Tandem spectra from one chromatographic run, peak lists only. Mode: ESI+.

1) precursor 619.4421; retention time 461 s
540.0062 100
619.4407 44
477.9884 38
558.0165 33
475.9946 22
455.9871 19
393.9700 18
331.9532 12
413.9762 12
415.9726 9
541.0074 9
351.9614 6
289.9405 5
457.9843 5
395.9666 4
353.9546 4
329.9596 3
333.9480 3
373.9624 3
269.9344 3
274.9324 3
478.9873 3
291.9378 3
290.9282 3
602.0226 3
204.9723 3
125.9916 3
349.9637 3

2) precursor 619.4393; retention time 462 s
540.0057 100
619.4391 52
477.9878 38
558.0165 31
475.9943 25
393.9705 20
455.9871 20
415.9717 15
413.9783 12
351.9614 10
541.0102 10
331.9551 10
289.9421 6
373.9651 5
329.9576 5
290.9275 5
478.9937 4
457.9848 4
291.9374 4
395.9676 4
333.9496 4
353.9528 3
352.9444 3
269.9359 3
311.9479 3
245.9349 3
559.0176 3
287.9473 3

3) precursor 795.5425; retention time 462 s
795.5472 100
729.9345 9
607.5549 5
602.0197 4
606.5555 3
731.9374 3
622.0251 3

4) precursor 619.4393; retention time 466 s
619.4388 100
540.0062 78
477.9888 32
558.0169 28
475.9947 17
455.9864 17
393.9702 16
413.9769 12
415.9717 11
331.9548 10
541.0110 7
351.9603 6
353.9564 5
289.9418 4
395.9663 4
373.9674 4
290.9258 3
457.9834 3
329.9601 3
269.9349 3
333.9472 3
391.9729 3
291.9380 3
354.9398 3
125.9924 3
478.9899 3
495.9954 3
602.0217 3

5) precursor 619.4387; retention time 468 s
619.4397 100
540.0067 88
558.0161 31
477.9897 30
475.9951 18
393.9709 17
455.9874 16
413.9780 10
415.9718 9
541.0081 8
331.9560 7
351.9583 7
289.9446 5
457.9825 4
287.9478 3
395.9663 3
353.9581 3
391.9753 3
290.9257 3
478.9877 3
291.9399 3
373.9606 2
333.9504 2
416.9527 2
269.9376 2
125.9928 2
311.9446 2
349.9607 2

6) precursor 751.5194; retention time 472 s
751.5192 100

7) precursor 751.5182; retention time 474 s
751.5208 100

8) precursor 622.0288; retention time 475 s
622.0290 100
619.4399 21
540.0053 12
620.4435 8
477.9897 5
558.0164 4
393.9694 3
475.9956 2
455.9875 2
415.9731 2
541.0097 1
413.9771 1
351.9612 1
331.9536 1
457.9828 1
478.9921 1
289.9438 1

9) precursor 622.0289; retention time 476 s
622.0287 100
619.4393 15
540.0054 12
620.4423 6
477.9894 4
558.0161 4
455.9869 3
475.9921 2
393.9703 2
415.9732 2
413.9764 2
541.0071 1
331.9537 1
351.9623 1
289.9434 1
559.0242 1
478.9921 1
291.9380 1
333.9492 1
353.9524 1
457.9858 1

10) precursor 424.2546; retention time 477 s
180.9894 100
152.9952 59
162.9783 35
134.9838 21
198.9991 12
181.9932 7
106.9901 4
237.0552 2
153.9969 2
98.9811 2

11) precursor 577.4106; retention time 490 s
397.3470 100
575.4143 54
398.3503 34
303.1848 14
285.1717 7
399.3529 5
415.3628 3
577.4179 3
304.1851 3
379.3367 2
267.1640 2

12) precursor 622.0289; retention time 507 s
622.0289 100
540.0062 13
477.9907 5
558.0168 4
475.9943 3
455.9876 3
393.9710 3
415.9732 2
413.9760 2
331.9524 2
541.0074 2
351.9574 1
478.9932 1
289.9432 1
353.9541 1
457.9819 1
287.9476 1
373.9648 1
559.0231 1
269.9355 1
333.9510 1
291.9384 1
125.9913 1

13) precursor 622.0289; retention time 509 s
622.0284 100
540.0056 12
558.0155 5
477.9898 5
393.9705 3
475.9922 3
455.9874 2
413.9765 2
541.0093 2
415.9718 2
331.9528 1
351.9583 1
289.9423 1
457.9822 1
395.9675 1
287.9481 1
353.9537 1
291.9396 1
333.9506 1

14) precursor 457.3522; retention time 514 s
457.3508 100
159.1183 5
133.1053 5
395.3723 5

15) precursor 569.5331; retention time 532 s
569.5327 100
317.2502 7
331.3040 6
113.0781 4
551.5264 3
313.2907 3
314.2993 3

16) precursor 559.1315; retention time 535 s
559.1307 100
357.0716 5
225.0604 3
227.0412 2
313.2711 2
225.0439 2
286.0122 2
301.0585 2
299.0629 2

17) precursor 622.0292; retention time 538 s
622.0288 100
540.0057 12
477.9877 5
558.0167 4
475.9944 3
393.9709 3
455.9878 2
413.9770 2
415.9718 2
541.0073 2
331.9518 1
351.9594 1
478.9894 1
289.9441 1
457.9836 1
349.9608 1
559.0198 1
269.9370 1

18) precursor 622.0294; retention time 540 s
622.0292 100
540.0061 11
477.9895 5
558.0166 4
475.9938 3
393.9715 2
455.9877 2
415.9721 2
413.9797 2
541.0085 2
331.9536 1
351.9592 1
289.9448 1
457.9806 1
478.9915 1
559.0204 1
395.9682 1
353.9571 1

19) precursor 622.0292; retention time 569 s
622.0292 100
540.0062 12
477.9899 5
558.0163 5
475.9948 3
393.9701 3
455.9872 2
415.9717 2
413.9774 2
331.9520 1
541.0095 1
351.9590 1
289.9442 1
457.9851 1
353.9558 1
559.0206 1
291.9395 1
287.9461 1
373.9634 1
290.9272 1
329.9575 1

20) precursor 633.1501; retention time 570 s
633.1494 100
357.0657 4
301.0549 3
225.0427 2
285.0088 2
355.0732 2
356.0729 2
360.0294 1
337.1071 1
299.0600 1
631.4509 1
302.0593 1
361.0321 1
287.0025 1

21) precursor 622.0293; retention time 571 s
622.0291 100
540.0060 12
477.9885 5
558.0165 5
475.9926 3
393.9702 3
455.9889 2
413.9773 2
415.9723 2
331.9534 2
541.0108 2
351.9600 1
289.9438 1
457.9860 1
559.0217 1
291.9384 1
478.9870 1
373.9666 1
349.9642 1
353.9568 1

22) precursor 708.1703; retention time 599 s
708.1705 100
705.6247 5
566.5460 3
300.0617 3
704.6176 2
705.4582 2
285.0047 2
373.0965 2

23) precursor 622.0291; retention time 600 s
622.0289 100
540.0060 13
477.9902 5
558.0176 4
475.9939 3
393.9705 3
413.9766 2
455.9885 2
415.9730 2
541.0090 1
331.9540 1
351.9599 1
457.9829 1
289.9442 1
353.9544 1

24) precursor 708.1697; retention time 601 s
708.1696 100
704.6118 16
705.6263 10
566.5367 8

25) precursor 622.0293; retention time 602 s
622.0293 100
540.0062 12
477.9890 5
558.0154 4
393.9701 2
475.9927 2
455.9879 2
415.9728 2
541.0096 2
413.9763 2
331.9532 1
351.9612 1
457.9851 1
289.9423 1
559.0153 1

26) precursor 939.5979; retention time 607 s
939.5978 100

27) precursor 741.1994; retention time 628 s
299.0623 100
262.2534 62
359.0282 59
167.0557 36
415.0358 33
149.0439 28
300.0641 25
281.0522 24
344.9752 24
239.0952 23
225.0428 22
355.0717 20
544.5067 19
360.0303 17
263.2589 16
301.0582 16
280.2649 13
341.0183 10
562.5266 10
361.0276 10
147.0677 9
240.0964 9
416.0384 9
724.5707 9
563.5185 8
285.0078 8
429.0906 8
545.5161 8

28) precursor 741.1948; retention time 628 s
262.2531 100
299.0624 59
359.0276 38
167.0563 23
149.0438 21
544.5109 21
263.2564 19
562.5201 17
239.0935 17
300.0620 16
280.2646 15
415.0370 12
225.0450 12
360.0325 12
545.5156 12
724.5724 11
344.9749 11
281.0518 11
355.0655 10
301.0585 10
221.0839 10
250.2541 10
285.0104 9
341.0199 9
532.5076 8
503.1097 7
416.0343 7
563.5151 7

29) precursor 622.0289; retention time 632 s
622.0289 100
540.0060 13
477.9893 5
558.0167 5
475.9933 3
393.9713 3
455.9878 3
541.0087 2
413.9766 2
415.9741 2
331.9528 1
351.9592 1
457.9820 1
289.9426 1
478.9912 1
333.9491 1
353.9559 1
287.9471 1

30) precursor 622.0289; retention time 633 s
622.0286 100
540.0063 12
477.9893 5
558.0164 4
393.9713 3
475.9917 2
455.9869 2
413.9773 2
415.9718 2
541.0090 2
331.9534 1
351.9592 1
457.9831 1
289.9440 1
478.9888 1
353.9552 1
287.9470 1
291.9374 1

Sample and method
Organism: Homo sapiens
MS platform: maXis
Preparation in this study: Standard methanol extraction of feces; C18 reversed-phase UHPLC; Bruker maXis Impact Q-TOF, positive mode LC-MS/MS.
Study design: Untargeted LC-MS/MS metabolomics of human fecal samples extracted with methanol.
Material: feces
Extract: methanol
Method: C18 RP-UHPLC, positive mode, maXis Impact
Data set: DDW fecal samples
Keywords: human, fecal
